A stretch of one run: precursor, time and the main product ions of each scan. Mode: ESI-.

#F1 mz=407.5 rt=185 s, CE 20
275.8[20],292.9[25],293.9[38],299.1[12],303.1[15]
307.0[12],308.0[12],311.9[50],326.9[17],339.2[22]
347.0[17],348.0[31],362.0[12],367.0[12],371.8[13]
388.9[14],389.9[17],407.9[100]

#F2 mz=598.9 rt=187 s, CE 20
329.0[13],341.0[13],365.0[15],366.9[16],387.0[14]
394.9[19],414.9[24],434.9[23],452.9[17],454.9[20]
474.9[17],498.9[15],518.9[20],538.9[26],558.9[15]
578.9[23],580.9[15],598.9[100]

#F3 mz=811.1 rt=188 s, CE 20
446.9[37],459.0[31],479.0[39],498.9[36],539.0[31]
546.9[46],554.8[52],566.9[52],599.0[31],605.1[33]
606.9[43],626.9[58],646.8[40],654.9[31],730.8[51]
750.8[31],792.8[44],810.8[100]

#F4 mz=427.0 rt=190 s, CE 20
283.0[6],299.0[12],301.0[10],303.0[13],323.0[8]
327.0[8],338.9[5],341.0[10],343.0[16],347.0[18]
352.8[7],354.9[5],359.0[6],366.9[17],387.0[20]
406.9[49],408.9[6],426.9[100]

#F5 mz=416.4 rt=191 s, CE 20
157.2[35],241.1[24],273.0[36],292.9[27],309.0[34]
309.2[21],316.9[19],320.0[28],329.0[27],333.0[28]
348.9[38],352.8[94],357.0[97],369.0[30],376.9[99]
396.9[100],398.9[58],416.1[42]

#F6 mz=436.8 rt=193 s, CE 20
273.0[13],292.9[9],304.9[19],313.0[30],317.0[25]
319.0[8],331.0[8],333.0[33],337.0[21],350.9[11]
352.9[23],357.0[37],372.9[9],377.0[25],396.9[25]
416.9[39],419.0[12],436.9[100]

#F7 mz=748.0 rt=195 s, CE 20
340.1[54],369.0[54],374.9[59],390.9[100],412.9[49]
431.1[51],434.9[49],439.9[57],457.8[86],503.9[49]
563.9[68],569.9[59],667.9[81],683.9[57],687.9[65]
729.6[59],747.8[89],748.0[81]

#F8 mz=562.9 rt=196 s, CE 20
311.1[23],315.0[14],339.0[30],354.9[14],370.8[47]
376.9[16],379.0[19],389.0[24],398.9[17],418.9[32]
434.9[14],438.9[19],442.9[14],462.9[18],482.9[23]
522.9[18],542.9[24],562.9[100]

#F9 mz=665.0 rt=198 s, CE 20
315.0[20],360.0[18],387.0[18],410.9[29],414.9[22]
420.9[22],440.9[22],460.9[18],480.9[37],497.0[23]
520.9[28],537.0[20],544.9[18],564.9[20],600.9[19]
625.0[23],644.9[39],664.9[100]

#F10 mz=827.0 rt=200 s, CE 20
301.0[49],302.9[66],344.0[39],401.0[44],446.9[44]
494.8[46],513.0[49],522.8[46],524.9[44],538.9[49]
540.9[59],603.0[78],622.9[44],662.9[51],687.0[66]
726.9[54],806.8[54],826.8[100]

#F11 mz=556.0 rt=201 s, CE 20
217.0[28],237.0[18],257.2[13],259.1[15],303.9[12]
319.0[28],328.0[22],363.9[13],371.9[18],389.9[13]
391.9[34],431.9[16],451.9[16],491.8[26],515.9[38]
519.6[16],537.9[18],555.9[100]

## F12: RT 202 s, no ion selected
434.4[28],456.0[100],497.3[17]

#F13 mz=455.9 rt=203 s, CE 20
173.1[13],179.0[14],223.0[10],237.0[10],272.1[9]
286.0[10],291.1[11],312.0[38],331.9[30],334.0[10]
352.0[21],371.9[9],395.9[28],411.9[10],415.9[18]
435.9[15],437.8[19],455.9[100]

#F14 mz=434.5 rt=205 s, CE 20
172.1[16],214.2[25],215.3[16],247.0[18],269.1[15]
304.9[15],311.0[24],327.0[24],329.0[16],331.0[30]
335.0[15],355.0[31],374.9[34],388.9[15],394.9[24]
414.9[15],434.1[22],434.9[100]

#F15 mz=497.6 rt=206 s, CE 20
274.9[14],302.0[30],310.0[24],317.0[18],324.0[29]
327.9[14],330.9[18],334.0[43],337.0[17],349.0[21]
354.0[18],371.9[30],393.9[19],397.0[21],433.7[30]
438.0[15],479.7[21],497.9[100]

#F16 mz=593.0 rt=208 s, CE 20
341.0[14],345.0[15],363.0[14],369.0[23],380.9[15]
388.9[31],408.9[31],426.9[18],428.9[18],446.9[16]
452.9[18],468.9[16],488.9[16],513.0[20],532.9[22]
552.9[16],572.9[29],592.9[100]

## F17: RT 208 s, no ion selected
492.0[100],817.7[75]

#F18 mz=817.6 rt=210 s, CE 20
339.2[46],394.0[58],418.0[58],425.9[81],438.9[100]
497.9[62],500.9[73],505.0[85],530.8[69],533.9[62]
551.9[54],570.9[54],573.9[69],588.0[92],649.8[54]
670.8[54],757.8[62],799.4[58]

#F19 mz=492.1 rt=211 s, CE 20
172.3[11],193.0[49],213.1[14],214.1[14],215.0[30]
235.0[14],319.1[12],328.0[13],348.0[16],367.9[21]
377.9[15],427.9[14],431.9[18],451.8[23],471.9[26]
473.9[22],491.8[100],492.2[21]

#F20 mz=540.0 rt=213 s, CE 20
243.0[9],300.1[11],301.9[14],302.9[10],307.0[18]
325.3[15],330.0[11],353.0[12],354.0[31],358.0[16]
367.0[9],376.0[10],378.0[16],459.9[18],499.9[34]
519.9[10],521.6[26],539.9[100]

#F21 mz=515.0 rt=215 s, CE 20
233.1[15],303.1[29],323.0[25],329.0[14],330.9[22]
351.0[57],352.9[18],370.9[25],391.0[36],394.9[15]
410.9[31],414.9[15],434.8[16],454.9[32],474.9[25]
494.9[20],496.9[30],514.9[100]

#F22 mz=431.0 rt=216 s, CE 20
169.1[10],303.0[12],306.9[17],309.1[12],311.1[16]
323.0[24],327.0[20],331.0[16],343.0[16],345.0[10]
347.0[10],351.0[27],367.0[14],370.9[32],390.9[39]
410.9[32],412.8[55],430.9[100]

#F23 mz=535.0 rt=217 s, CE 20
307.0[13],336.9[30],349.0[13],351.2[35],355.0[16]
371.0[41],391.0[54],395.0[19],411.1[20],414.9[19]
426.9[20],428.9[24],434.9[18],455.0[48],474.9[26]
494.9[22],514.9[33],534.9[100]

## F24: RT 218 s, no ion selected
494.0[100]

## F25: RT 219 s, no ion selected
524.6[100]

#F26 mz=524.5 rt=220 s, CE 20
167.1[8],306.9[9],313.0[9],317.0[11],321.0[20]
341.0[21],345.0[14],351.0[19],356.9[22],360.9[18]
378.9[11],402.9[9],421.0[14],444.9[12],464.9[15]
484.9[26],504.9[29],524.9[100]

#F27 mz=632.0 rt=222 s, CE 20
307.0[26],315.1[37],340.0[24],349.0[22],354.9[38]
375.0[26],383.9[44],407.9[24],435.9[23],463.9[44]
467.9[38],477.9[28],515.8[31],531.8[71],591.9[40]
611.9[95],613.8[85],632.0[100]

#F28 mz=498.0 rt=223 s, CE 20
181.1[15],193.2[12],303.9[13],310.0[19],314.0[31]
325.1[96],333.9[24],345.9[13],349.9[14],354.0[26]
371.9[13],390.0[31],413.9[15],418.0[30],429.9[18]
457.9[13],477.9[13],497.9[100]

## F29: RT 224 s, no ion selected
458.0[100]

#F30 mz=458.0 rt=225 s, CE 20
172.1[8],203.0[15],258.0[16],288.1[9],298.1[18]
305.9[7],313.9[8],332.0[10],333.9[14],337.9[13]
357.9[15],368.0[10],377.9[12],398.0[46],417.9[20]
438.0[33],439.9[11],457.9[100]

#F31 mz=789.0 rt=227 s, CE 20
327.0[48],420.9[38],484.9[34],497.0[38],498.9[33]
500.9[34],509.0[38],517.0[36],544.9[38],564.9[44]
584.9[41],604.8[45],665.0[33],688.9[38],728.9[52]
768.8[43],770.8[38],788.8[100]

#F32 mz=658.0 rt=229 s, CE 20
300.0[31],340.9[38],361.0[34],394.0[26],406.0[31]
425.9[28],428.0[32],448.0[43],474.0[38],513.8[44]
557.9[71],559.8[29],577.8[31],597.9[100],600.0[31]
638.0[51],639.5[47],657.8[82]

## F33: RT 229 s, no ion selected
540.3[100]

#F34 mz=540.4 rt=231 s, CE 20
300.9[39],331.0[38],332.9[52],337.0[52],353.0[47]
357.0[43],376.9[74],394.9[51],397.0[71],416.9[48]
420.9[100],436.9[39],440.9[62],460.9[59],480.9[53]
500.9[70],520.9[55],522.8[48]

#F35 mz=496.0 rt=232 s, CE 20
172.2[18],192.1[15],199.0[16],219.0[31],243.0[18]
304.0[18],331.0[15],332.0[50],352.0[16],370.1[22]
396.0[24],415.9[32],435.9[21],455.9[37],475.9[16]
476.1[24],495.9[100],496.2[78]

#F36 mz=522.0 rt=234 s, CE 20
193.0[12],197.1[12],234.9[13],239.1[11],336.0[12]
352.0[22],358.0[12],373.9[13],378.0[21],382.0[11]
397.9[13],421.9[11],441.9[17],461.9[34],481.9[18]
501.9[19],502.3[11],522.0[100]

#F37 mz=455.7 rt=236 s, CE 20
109.2[10],159.0[14],181.0[9],239.0[9],312.0[26]
315.9[10],332.0[19],336.2[10],344.0[12],352.0[11]
355.9[19],372.0[10],376.0[25],395.9[49],415.9[15]
436.0[15],437.8[35],455.9[100]

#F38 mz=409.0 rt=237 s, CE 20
221.0[5],285.0[5],294.9[9],301.0[12],303.0[13]
305.0[45],309.0[12],312.9[7],317.0[8],322.9[10]
324.9[16],328.9[20],345.0[6],349.0[31],369.0[31]
388.9[43],390.9[12],408.9[100]

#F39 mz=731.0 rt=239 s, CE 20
321.1[41],345.0[31],369.1[31],374.9[62],376.9[43]
389.0[31],400.9[31],412.9[38],438.9[31],445.0[45]
485.0[57],526.8[34],588.6[36],630.9[50],650.8[41]
690.9[45],710.9[69],730.8[100]

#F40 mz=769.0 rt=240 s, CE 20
335.0[25],452.8[22],460.9[28],464.9[25],478.9[29]
484.9[30],508.9[21],524.9[25],544.9[36],564.9[29]
584.9[34],624.9[24],688.9[29],708.8[25],728.8[31]
748.8[46],750.9[24],768.8[100]

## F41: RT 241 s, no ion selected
406.8[100],479.0[90],524.2[100]

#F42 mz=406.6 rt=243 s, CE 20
255.0[8],274.9[18],292.9[30],303.0[12],307.0[13]
310.9[24],319.0[10],321.0[8],323.0[10],327.0[22]
338.9[6],343.0[8],347.0[36],359.0[9],367.0[48]
386.9[29],388.9[12],406.9[100]

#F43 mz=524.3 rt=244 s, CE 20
191.2[32],214.1[29],247.0[20],267.0[13],283.2[100]
327.2[47],351.1[13],358.0[15],378.9[22],381.0[18]
395.9[24],399.9[20],444.0[13],444.9[13],463.9[19]
464.9[15],483.9[13],503.9[33]

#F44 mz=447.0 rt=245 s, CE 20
165.0[6],255.1[6],283.0[9],303.0[21],317.0[20]
323.0[32],332.9[6],340.9[9],343.0[14],346.9[33]
359.0[6],360.9[7],363.0[6],367.0[17],386.9[23]
406.9[30],426.9[35],446.9[100]

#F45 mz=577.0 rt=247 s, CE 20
317.0[15],327.0[13],352.9[30],371.0[14],372.9[26]
392.9[25],408.9[11],413.0[21],430.8[17],433.0[21]
452.9[19],456.9[11],476.9[29],496.9[28],516.9[26]
536.9[21],556.9[33],576.9[100]

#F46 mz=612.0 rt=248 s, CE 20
283.2[58],327.2[21],330.1[17],398.0[16],427.9[23]
428.8[14],431.9[18],447.8[32],451.9[29],471.9[19]
511.9[20],551.9[26],552.2[81],554.0[12],571.9[30]
591.9[32],593.9[14],611.9[100]

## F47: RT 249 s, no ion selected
524.2[65],588.1[100]

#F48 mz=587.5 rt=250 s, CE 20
309.1[48],335.1[62],351.0[36],354.0[37],382.9[53]
398.9[44],401.0[39],402.9[71],418.9[100],422.9[49]
442.9[43],447.0[39],466.9[87],486.9[44],507.9[73]
547.0[39],567.9[49],587.1[58]

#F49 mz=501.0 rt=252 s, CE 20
297.2[20],304.2[30],315.1[17],317.0[19],336.9[16]
357.0[48],374.9[15],376.9[25],390.9[15],394.9[16]
397.0[15],400.9[42],420.9[37],436.8[18],440.9[36]
460.9[42],480.9[51],500.9[100]

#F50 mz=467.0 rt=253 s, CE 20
299.2[10],303.0[32],314.9[14],323.0[34],335.0[11]
341.0[15],343.0[20],347.0[10],359.0[11],361.0[11]
366.9[19],378.0[11],382.9[13],386.9[22],406.9[19]
426.9[32],446.9[37],466.9[100]

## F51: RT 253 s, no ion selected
446.6[75],470.3[38],491.2[100]

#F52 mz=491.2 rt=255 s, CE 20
317.0[11],319.0[8],325.0[13],327.0[13],346.9[18]
364.9[10],367.0[15],371.0[15],383.0[15],385.0[10]
386.9[14],390.9[12],402.9[10],410.9[19],430.9[23]
450.9[31],470.9[35],490.9[100]

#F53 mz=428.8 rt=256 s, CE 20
285.0[7],301.1[10],305.0[11],309.0[8],322.9[6]
325.0[17],329.0[20],340.9[12],342.9[9],345.0[8]
349.0[21],361.0[9],364.9[7],368.9[30],389.0[42]
408.9[28],410.9[6],428.9[100]

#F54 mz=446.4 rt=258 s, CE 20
283.0[30],298.9[26],301.0[26],302.0[20],303.1[68]
317.0[33],323.0[58],340.9[20],343.0[27],347.0[26]
359.0[21],364.8[24],367.0[37],382.9[18],386.9[51]
406.9[78],426.9[100],446.1[72]

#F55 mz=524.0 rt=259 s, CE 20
172.1[14],205.0[15],225.1[13],227.0[14],247.0[22]
309.1[16],352.0[12],379.9[19],383.9[14],400.0[14]
403.9[20],415.9[24],443.9[18],459.8[13],463.9[16]
483.9[27],503.9[24],523.9[100]

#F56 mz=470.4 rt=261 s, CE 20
172.1[19],297.2[73],306.9[20],323.0[23],327.0[43]
335.0[19],344.9[24],351.0[17],365.0[18],367.0[46]
371.0[34],382.9[19],390.9[45],410.0[22],410.9[64]
430.9[66],449.9[18],450.9[100]

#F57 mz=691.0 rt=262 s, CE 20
321.0[45],373.0[18],409.0[30],426.9[20],429.0[25]
458.9[25],462.9[21],503.0[22],524.9[26],526.9[18]
570.9[19],583.0[18],590.9[51],610.9[24],631.0[37]
650.9[68],670.9[41],690.8[100]

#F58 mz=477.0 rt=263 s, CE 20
280.2[17],303.1[9],305.0[7],307.0[7],313.0[20]
333.0[14],352.9[18],357.0[12],370.9[8],376.9[18]
390.9[8],392.9[6],396.9[24],408.9[8],416.9[19]
436.9[19],456.9[29],476.9[100]

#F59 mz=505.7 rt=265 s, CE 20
209.0[15],229.0[11],280.2[12],297.1[12],299.0[12]
340.0[13],341.9[26],361.9[14],375.4[12],385.9[14]
406.0[17],416.9[21],418.0[14],425.9[16],445.9[39]
465.9[24],485.9[27],505.9[100]

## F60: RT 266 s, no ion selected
427.6[100],789.8[80]

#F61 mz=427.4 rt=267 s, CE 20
263.1[26],283.0[22],301.0[29],303.0[75],305.0[25]
307.0[34],319.0[50],321.0[36],323.0[26],325.0[20]
327.0[49],339.0[26],341.0[39],342.9[41],346.9[55]
367.0[95],386.9[100],406.9[94]

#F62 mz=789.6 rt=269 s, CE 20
153.1[39],281.4[21],283.2[26],384.9[17],409.9[12]
418.2[17],419.2[78],420.2[77],437.1[78],438.2[100]
473.2[14],582.9[12],690.0[23],702.4[63],709.8[13]
729.9[17],789.4[19],789.9[18]

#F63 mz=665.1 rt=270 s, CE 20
331.0[17],335.0[20],412.9[18],433.0[14],434.9[13]
440.9[23],456.9[13],459.0[16],484.9[14],488.8[15]
500.9[19],504.9[20],544.8[13],584.8[32],604.9[15]
624.9[13],644.8[32],664.9[100]

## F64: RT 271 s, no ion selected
469.7[100]

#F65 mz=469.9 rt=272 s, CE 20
297.2[35],306.0[25],317.9[33],321.9[21],323.9[18]
326.1[16],340.0[17],346.0[17],352.8[43],365.9[15]
385.9[15],389.9[18],401.9[18],409.9[31],429.9[41]
449.9[26],469.9[100],470.2[16]

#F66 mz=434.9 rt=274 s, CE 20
303.1[5],306.9[6],309.0[4],310.9[27],315.0[7]
315.3[5],329.0[8],331.0[9],335.0[11],352.9[5]
355.0[20],367.0[5],371.0[4],374.9[18],389.2[5]
394.9[32],414.9[38],435.1[100]

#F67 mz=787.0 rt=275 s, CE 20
436.2[27],462.9[24],475.0[25],502.9[32],524.9[33]
543.0[24],563.1[27],580.9[26],582.9[31],600.9[34]
622.9[50],626.9[26],640.9[31],666.9[32],686.8[29]
746.8[29],766.9[40],786.8[100]

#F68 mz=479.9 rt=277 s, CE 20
255.2[68],282.2[11],298.0[12],307.1[25],308.0[10]
316.0[13],327.9[19],332.0[13],335.9[18],355.9[11]
379.9[18],392.0[11],399.9[18],419.9[42],439.9[43]
459.9[34],479.9[100],480.1[38]

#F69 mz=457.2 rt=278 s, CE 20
181.0[8],213.1[15],305.0[11],309.1[33],310.0[8]
313.0[17],333.1[14],352.9[13],356.9[15],368.9[13]
371.0[10],372.9[13],377.0[19],388.9[9],396.9[45]
416.9[54],436.9[27],456.9[100]

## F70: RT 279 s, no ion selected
446.5[100],511.0[100]

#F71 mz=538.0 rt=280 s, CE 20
209.0[14],253.3[80],333.9[17],353.9[43],371.9[23]
373.9[29],388.1[11],392.1[17],398.2[23],413.9[26]
418.0[34],453.9[17],457.9[63],478.1[57],498.0[34]
517.9[37],519.8[83],537.9[100]

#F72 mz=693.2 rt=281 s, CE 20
375.0[33],402.9[29],408.9[31],428.9[31],448.9[53]
468.9[45],473.2[30],474.2[66],488.9[50],509.0[33]
528.9[36],572.9[30],592.8[30],612.9[39],632.8[32]
652.9[49],672.8[46],692.9[100]

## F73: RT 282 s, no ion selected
455.0[100],489.1[52],603.0[86]

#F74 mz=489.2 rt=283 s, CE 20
283.1[100],285.2[6],301.0[9],305.0[14],328.9[6]
341.0[8],344.9[8],357.0[5],364.9[10],368.9[10]
380.9[5],389.0[9],402.9[6],408.9[16],428.9[12]
448.9[17],469.0[21],488.9[59]

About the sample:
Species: Mus musculus
Instrument: ABI Sciex 5500 QTrap
Preparation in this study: Lens homogenized in PBS, chloroform/methanol extraction with NaCl phase separation, dried organic phase reconstituted in chloroform/methanol; reversed-phase C18 LC, negative mode on ABI Sciex 5500 QTrap (EMS with IDA, precursor scans).
Material: embryonic eye lens
Time: embryonic day 18.5
Method: precursor scan 283, negative mode, C18
Genotype: wild type
Sample: chromatography: Reversed phase; Thermo Accucore C18 (100 x 4.6mm, 2um)
Project: Deficiency in glutathione peroxidase 4 (GPX4) results in abnormal lens development and newborn cataract
Repository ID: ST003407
